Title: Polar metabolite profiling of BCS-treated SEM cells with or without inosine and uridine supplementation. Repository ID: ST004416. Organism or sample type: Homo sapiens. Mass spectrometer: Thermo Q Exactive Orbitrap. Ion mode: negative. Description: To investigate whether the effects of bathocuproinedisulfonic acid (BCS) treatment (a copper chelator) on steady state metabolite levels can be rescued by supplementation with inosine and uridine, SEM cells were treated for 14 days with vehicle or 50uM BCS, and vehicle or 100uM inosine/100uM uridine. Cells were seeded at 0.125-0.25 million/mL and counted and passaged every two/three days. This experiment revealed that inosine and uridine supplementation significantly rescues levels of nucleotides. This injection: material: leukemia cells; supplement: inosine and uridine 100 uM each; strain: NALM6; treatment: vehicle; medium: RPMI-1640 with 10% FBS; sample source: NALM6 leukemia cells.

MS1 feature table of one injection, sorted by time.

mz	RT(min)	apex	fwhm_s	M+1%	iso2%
394.986	1.32	4.1e4	11	-	-
194.047	1.32	2.7e4	16	-	-
500.151	1.34	2.7e4	25	-	-
394.944	1.36	2.8e4	11	-	-
138.021	1.38	6.1e5	8	-	-
396.970	1.38	1.0e5	25	-	-
458.909	1.38	4.9e4	66	-	-
282.252	1.40	2.7e4	10	-	-
186.114	1.42	4.4e4	72	-	-
199.008	1.42	3.7e4	75	-	-
210.973	1.42	2.8e4	23	-	-
112.989	1.46	1.5e5	10	-	-
141.022	1.46	5.0e4	19	-	-
365.975	1.46	2.6e4	31	-	-
791.944	1.48	2.8e4	19	-	-
135.046	1.50	3.5e4	74	-	-
257.240	1.50	2.9e4	23	-	-
179.011	1.50	2.7e4	48	-	-
128.037	1.54	8.7e5	14	-	-
115.008	1.54	2.9e4	55	-	-
394.938	1.56	4.6e4	72	-	-
157.052	1.56	3.4e4	72	-	-
394.944	1.60	3.0e4	11	-	-
142.016	1.62	3.1e4	35	-	-
396.970	1.64	1.0e5	7	-	-
131.073	1.64	3.9e4	85	-	-
295.137	1.64	2.9e4	92	-	-
97.041	1.64	2.9e4	11	-	-
215.093	1.64	2.7e4	40	-	-
112.989	1.68	1.3e5	12	-	-
790.941	1.68	7.7e4	18	-	-
197.997	1.68	2.7e4	17	-	-
124.005	1.70	3.4e4	8	-	-
120.058	1.70	2.9e4	11	-	-
270.207	1.70	2.9e4	22	-	-
707.144	1.72	1.1e5	8	-	-
221.082	1.72	1.1e5	84	-	-
624.943	1.72	8.5e4	5	54	-
416.292	1.72	4.1e4	5	-	-
638.958	1.74	9.4e4	9	46	-
722.162	1.74	6.7e4	7	-	-
866.512	1.76	1.1e5	6	-	-
325.167	1.76	1.0e5	9	-	-
474.286	1.76	9.4e4	5	-	-
860.542	1.76	9.3e4	6	-	-
907.537	1.76	8.2e4	5	-	-
134.896	1.76	6.5e4	6	-	-
883.538	1.78	1.1e6	22	-	-
836.547	1.78	7.6e5	32	51	-
833.521	1.78	3.6e5	14	-	-
745.505	1.78	3.4e5	7	-	-
911.568	1.78	1.9e5	7	-	-
913.583	1.78	1.1e5	5	-	-
785.521	1.78	1.0e5	5	-	-
258.008	1.78	7.6e4	21	-	-
654.304	1.80	1.7e6	12	31	-
747.520	1.80	1.6e6	25	50	21
484.305	1.80	1.1e6	8	27	-
834.531	1.80	1.0e6	17	-	-
819.522	1.80	7.5e5	15	-	-
773.538	1.80	7.0e5	24	72	-
626.273	1.80	4.6e5	8	23	-
746.513	1.80	3.9e5	6	-	-
738.510	1.80	1.8e5	5	-	-
98.398	1.80	1.8e5	9	-	-
465.305	1.80	1.7e5	6	-	-
328.286	1.82	2.2e5	6	-	-
112.989	1.82	1.8e5	7	-	-
135.031	1.83	1.3e6	9	-	-
760.518	1.83	1.3e6	25	-	-
297.153	1.83	1.2e6	36	-	-
284.260	1.83	5.9e5	26	-	-
108.004	1.83	5.2e5	7	-	-
742.541	1.83	4.1e5	10	41	-
857.523	1.83	3.6e5	8	-	-
723.519	1.83	2.5e5	6	-	-
861.555	1.85	1.7e6	32	-	-
689.155	1.85	6.6e5	22	-	-
884.542	1.85	6.6e5	26	-	-
764.528	1.85	6.3e5	26	45	-
721.159	1.85	5.1e5	6	-	-
434.309	1.85	3.3e5	8	-	-
265.148	1.87	1.6e6	24	-	-
749.192	1.87	1.4e6	26	-	-
378.809	1.87	1.1e6	8	-	-
422.764	1.87	1.0e6	8	-	-
336.012	1.87	9.6e5	8	-	-
888.572	1.87	7.4e5	26	-	-
241.218	1.87	6.9e5	18	-	-
269.131	1.87	6.7e5	11	-	-
423.236	1.87	5.8e5	8	-	-
379.210	1.87	5.4e5	7	-	-
269.249	1.87	4.8e5	10	-	-
532.032	1.87	4.7e5	11	-	-
268.983	1.87	4.3e5	6	-	-
312.291	1.87	3.7e5	9	-	-
183.013	1.87	3.0e5	12	-	-
251.096	1.89	1.5e6	6	-	-
530.035	1.89	1.3e6	22	-	-
281.249	1.89	1.1e6	32	-	-
835.537	1.89	1.1e6	25	-	-
750.549	1.89	7.0e5	9	-	-
506.978	1.89	6.8e5	33	-	-
889.582	1.89	6.8e5	8	-	-
89.024	1.89	5.0e5	45	-	-
156.002	1.89	4.3e5	3	-	-
106.996	1.89	4.1e5	9	-	-
473.282	1.89	3.6e5	10	-	-
154.995	1.89	3.5e5	24	-	-
818.559	1.91	1.3e6	38	68	-
279.160	1.91	7.5e5	24	-	-
812.548	1.91	6.2e5	25	60	-
433.332	1.91	3.4e5	8	-	-
714.510	1.91	2.8e5	9	-	-
864.574	1.93	8.9e5	24	-	-
810.532	1.93	4.2e5	18	-	-
253.217	1.93	3.7e5	10	-	-
308.990	1.95	5.9e5	29	-	-
787.536	1.95	5.0e5	17	-	-
862.559	1.97	9.2e5	24	-	-
135.987	1.97	7.8e5	23	-	-
348.037	1.97	6.3e5	19	-	-
378.959	1.97	5.9e5	6	-	-
363.978	1.97	4.3e5	9	-	-
863.569	1.99	1.5e6	28	-	-
423.229	1.99	1.3e6	8	-	-
848.606	1.99	1.2e6	36	-	-
422.941	1.99	6.9e5	14	-	-
763.208	1.99	5.6e5	30	-	-
350.016	2.01	1.3e6	24	-	-
257.990	2.01	1.3e6	23	-	-
786.533	2.01	1.2e6	26	-	-
750.195	2.01	6.5e5	24	-	-
416.947	2.01	6.4e5	11	-	-
181.017	2.01	6.2e5	21	-	-
316.011	2.01	5.5e5	16	-	-
154.964	2.01	5.1e5	21	-	-
844.576	2.01	5.1e5	39	-	-
744.558	2.01	4.2e5	11	-	-
226.109	2.01	3.7e5	18	-	-
152.986	2.03	1.7e6	23	-	-
168.967	2.03	1.6e6	24	-	-
105.752	2.03	1.3e6	28	-	-
735.174	2.03	1.3e6	16	51	-
365.990	2.03	1.2e6	18	-	-
185.970	2.03	1.1e6	26	-	-
179.018	2.03	1.1e6	29	-	-
108.004	2.03	1.0e6	11	-	-
334.001	2.03	9.3e5	14	-	-
110.992	2.03	9.0e5	13	-	-
722.516	2.03	8.1e5	33	-	-
761.521	2.03	7.3e5	17	-	-
229.986	2.03	6.8e5	19	-	-
447.135	2.03	6.2e5	26	-	-
94.336	2.03	5.8e5	18	-	-
94.335	2.03	5.5e5	24	-	-
421.037	2.03	5.1e5	23	-	-
248.080	2.04	1.5e6	10	-	-
878.976	2.04	1.4e6	13	52	-
318.998	2.04	1.3e6	19	-	-
422.771	2.04	9.9e5	8	-	-
277.991	2.04	7.5e5	8	-	-
94.995	2.04	5.8e5	9	-	-
106.996	2.04	5.6e5	5	-	-
277.975	2.04	4.3e5	11	-	-
197.982	2.04	3.6e5	14	-	-
94.113	2.06	1.7e6	18	-	-
210.041	2.06	1.3e6	18	-	-
122.992	2.06	9.3e5	21	-	-
549.959	2.06	8.6e5	10	-	-
675.103	2.06	5.4e5	29	-	-
312.291	2.06	4.0e5	10	-	-
269.212	2.06	3.7e5	30	-	-
124.000	2.08	1.6e6	31	-	-
379.039	2.08	1.4e6	25	-	-
290.990	2.08	1.3e6	14	-	-
547.962	2.08	1.3e6	13	-	-
847.595	2.08	1.2e6	28	-	-
426.987	2.08	1.1e6	31	-	-
382.998	2.08	1.1e6	25	-	-
108.004	2.08	8.8e5	8	-	-
482.254	2.08	8.7e5	8	-	-
798.253	2.08	8.1e5	18	-	-
391.023	2.08	6.8e5	25	-	-
182.029	2.08	6.7e5	18	-	-
164.019	2.08	4.7e5	29	-	-
224.166	2.08	4.1e5	7	-	-
107.992	2.08	4.0e5	17	-	-
227.998	2.08	3.8e5	13	-	-
766.545	2.10	1.5e6	71	49	-
94.753	2.10	1.2e6	26	-	-
352.980	2.10	8.6e5	28	-	-
498.289	2.10	8.0e5	13	-	-
366.982	2.10	7.7e5	21	-	-
337.331	2.10	7.1e5	29	-	-
150.016	2.10	6.8e5	17	-	-
819.562	2.10	5.8e5	21	-	-
321.002	2.10	4.6e5	34	-	-
81.046	2.10	3.6e5	139	-	-
199.983	2.10	3.5e5	28	-	-
378.813	2.12	1.1e6	10	-	-
154.998	2.12	9.2e5	15	-	-
682.014	2.12	8.8e5	17	-	-
423.043	2.12	8.6e5	26	-	-
147.031	2.12	8.2e5	8	-	-
154.986	2.12	6.0e5	25	-	-
742.542	2.12	5.2e5	16	-	-
778.565	2.12	4.8e5	17	-	-
99.009	2.12	4.7e5	37	-	-
794.553	2.12	4.6e5	18	-	-
278.983	2.12	4.0e5	16	-	-
153.947	2.12	3.0e5	16	-	-
199.171	2.14	1.6e6	16	-	-
394.006	2.14	6.9e5	24	-	-
448.306	2.14	5.6e5	9	-	-
289.024	2.14	5.6e5	29	-	-
185.156	2.14	3.9e5	10	-	-
787.536	2.14	3.8e5	11	-	-
269.139	2.14	2.9e5	17	-	-
205.160	2.16	1.5e6	17	-	-
258.008	2.16	1.5e6	18	-	-
337.012	2.16	9.2e5	23	-	-
351.004	2.16	7.1e5	26	-	-
154.004	2.16	6.4e5	8	-	-
154.982	2.16	3.0e5	17	-	-
312.172	2.18	8.1e5	36	-	-
378.804	2.18	7.7e5	15	-	-
379.198	2.18	7.6e5	15	-	-
225.011	2.18	5.5e5	31	-	-
289.102	2.18	5.0e5	11	-	-
226.004	2.18	4.2e5	13	-	-
253.217	2.18	3.4e5	14	-	-
177.093	2.18	3.1e5	9	-	-
89.024	2.20	5.9e5	55	-	-
744.556	2.20	4.7e5	22	-	-
213.150	2.20	4.1e5	10	-	-
585.314	2.20	3.6e5	11	-	-
201.114	2.20	3.6e5	9	-	-
774.545	2.20	2.4e5	18	-	-
763.565	2.22	1.1e6	48	54	-
122.992	2.22	7.3e5	14	-	-
117.021	2.22	5.2e5	22	-	-
226.182	2.24	1.0e6	17	-	-
221.082	2.24	8.1e5	10	-	-
346.050	2.24	7.4e5	10	-	-
423.231	2.24	6.6e5	13	-	-
849.610	2.24	6.5e5	37	-	-
228.023	2.24	5.5e5	20	-	-
422.771	2.24	5.3e5	7	-	-
485.992	2.24	3.8e5	30	-	-
256.156	2.24	3.7e5	11	-	-
197.982	2.24	2.8e5	18	-	-
112.989	2.24	2.6e5	23	-	-
171.104	2.26	1.4e6	9	-	-
106.996	2.26	3.8e5	9	-	-
187.135	2.26	2.9e5	9	-	-
312.291	2.26	2.3e5	9	-	-
212.076	2.27	1.4e6	24	-	-
438.991	2.27	9.5e5	34	-	-
165.042	2.27	6.8e5	10	-	-
398.229	2.27	4.2e5	11	-	-
302.061	2.27	4.1e5	11	-	-
365.992	2.27	4.1e5	16	-	-
768.555	2.27	2.9e5	22	-	-
212.166	2.27	2.6e5	14	-	-
236.039	2.27	2.5e5	10	-	-
288.016	2.27	1.8e5	13	-	-
129.094	2.29	1.4e6	10	-	-
258.171	2.29	7.8e5	8	-	-
153.993	2.29	7.3e5	9	-	-
241.145	2.29	6.8e5	10	-	-
209.010	2.29	3.4e5	9	-	-
257.140	2.29	3.1e5	17	-	-
183.013	2.29	2.8e5	7	-	-
165.021	2.29	2.3e5	41	-	-
584.357	2.29	2.0e5	13	-	-
243.160	2.31	5.8e5	10	-	-
515.981	2.31	4.1e5	15	-	-
556.326	2.31	3.5e5	14	-	-
804.581	2.31	3.3e5	25	-	-
110.026	2.31	2.9e5	8	-	-
163.078	2.31	2.6e5	11	-	-
199.098	2.31	2.2e5	20	-	-
154.995	2.31	2.1e5	15	-	-
884.540	2.31	2.0e5	10	-	-
115.078	2.33	1.4e6	11	-	-
379.209	2.33	4.8e5	9	-	-
214.001	2.33	2.2e5	7	-	-
94.995	2.33	1.6e5	18	-	-
378.813	2.35	4.5e5	16	-	-
166.055	2.35	3.8e5	54	-	-
200.130	2.35	3.6e5	17	-	-
289.980	2.35	1.7e5	11	-	-
187.099	2.35	1.6e5	7	-	-
121.042	2.37	1.5e6	14	-	-
149.037	2.37	8.9e5	20	-	-
173.119	2.37	6.4e5	25	-	-
202.109	2.37	4.0e5	13	-	-
153.024	2.37	3.9e5	11	-	-
278.032	2.37	3.5e5	13	-	-
348.037	2.37	3.2e5	11	-	-
145.016	2.37	2.0e5	39	-	-
136.055	2.37	2.0e5	11	-	-
114.987	2.37	1.9e5	8	-	-
518.051	2.39	7.4e5	9	-	-
623.981	2.39	5.2e5	13	-	-
207.013	2.39	3.9e5	16	-	-
161.037	2.41	1.7e6	13	-	-
279.992	2.41	1.5e6	13	-	-
237.052	2.41	1.5e6	15	15	-
125.989	2.41	1.3e6	10	-	-
560.992	2.41	9.3e5	9	-	-
127.986	2.41	4.9e5	10	-	-
108.004	2.41	3.2e5	6	-	-
197.013	2.41	2.9e5	11	-	-
78.224	2.41	2.8e5	7	-	-
454.984	2.41	1.8e5	10	-	-
165.068	2.43	1.7e6	15	12	-
141.984	2.43	7.2e5	11	-	-
201.974	2.43	6.1e5	11	-	-
176.036	2.43	5.6e5	11	-	-
126.997	2.43	5.3e5	10	-	-
157.088	2.43	3.3e5	20	-	-
232.024	2.43	2.1e5	9	-	-
169.088	2.43	1.6e5	23	-	-
71.889	2.43	1.3e5	16	-	-
206.005	2.45	1.0e6	15	14	-
197.083	2.45	2.3e5	17	-	-
241.120	2.45	2.1e5	17	-	-
131.073	2.45	2.1e5	14	-	-
845.579	2.45	2.1e5	12	-	-
105.020	2.45	2.1e5	32	-	-
85.029	2.45	1.8e5	12	-	-
765.531	2.45	1.7e5	25	-	-
172.959	2.45	1.3e5	15	-	-
126.021	2.45	1.2e5	17	-	-
187.062	2.47	3.3e5	13	-	-
625.978	2.47	3.3e5	10	-	-
109.042	2.47	2.6e5	12	-	-
561.995	2.47	2.2e5	8	-	-
162.040	2.47	2.1e5	14	-	-
168.014	2.47	1.9e5	17	-	-
279.024	2.47	1.6e5	10	-	-
775.551	2.47	1.6e5	9	-	-
294.180	2.47	1.5e5	22	-	-
177.093	2.47	1.5e5	10	-	-
151.982	2.48	6.7e5	15	-	-
213.965	2.48	4.7e5	12	-	-
192.068	2.48	4.6e5	18	-	-
94.226	2.48	3.8e5	10	-	-
185.083	2.48	3.5e5	13	-	-
751.552	2.48	2.0e5	12	-	-
78.225	2.48	2.0e5	9	-	-
352.322	2.48	1.9e5	6	-	-
185.156	2.48	1.6e5	17	-	-
761.521	2.48	1.5e5	20	-	-
196.980	2.48	1.0e5	8	-	-
85.004	2.50	3.5e5	24	-	-
136.042	2.50	3.3e5	21	-	-
297.638	2.50	2.6e5	13	-	-
88.988	2.50	2.5e5	44	-	-
461.041	2.50	2.5e5	22	-	-
864.574	2.50	2.0e5	20	-	-
872.606	2.50	1.6e5	18	-	-
126.987	2.50	1.4e5	14	-	-
156.014	2.50	1.2e5	20	-	-
141.093	2.50	1.2e5	15	-	-
108.004	2.52	2.8e5	9	-	-
137.062	2.52	1.8e5	14	-	-
201.078	2.52	1.8e5	16	-	-
790.545	2.52	1.8e5	14	79	-
724.529	2.52	1.4e5	20	-	-
146.026	2.52	1.2e5	6	-	-
214.986	2.52	1.2e5	9	-	-
364.061	2.54	7.0e5	14	-	-
226.007	2.54	3.4e5	8	-	-
200.998	2.54	2.7e5	38	-	-
649.987	2.54	2.5e5	16	-	-
248.080	2.54	2.3e5	10	-	-
151.052	2.54	1.7e5	7	-	-
337.991	2.54	1.7e5	8	-	-
183.996	2.54	1.7e5	9	-	-
156.997	2.54	1.4e5	6	-	-
182.988	2.56	1.1e6	14	-	-
137.026	2.56	5.1e5	13	-	-
76.970	2.56	4.3e5	44	-	-
177.032	2.56	3.5e5	22	-	-
171.067	2.56	3.3e5	16	-	-
229.145	2.56	3.2e5	21	-	-
378.808	2.56	2.7e5	8	-	-
137.037	2.56	2.4e5	36	-	-
139.995	2.56	1.3e5	9	-	-
439.995	2.56	1.2e5	12	-	-
244.156	2.56	1.2e5	13	-	-
96.977	2.56	1.2e5	13	-	-
153.947	2.56	9.4e4	8	-	-
805.989	2.58	4.4e5	13	50	-
143.073	2.58	2.4e5	18	-	-
179.057	2.58	2.3e5	35	-	-
71.890	2.58	2.1e5	14	-	-
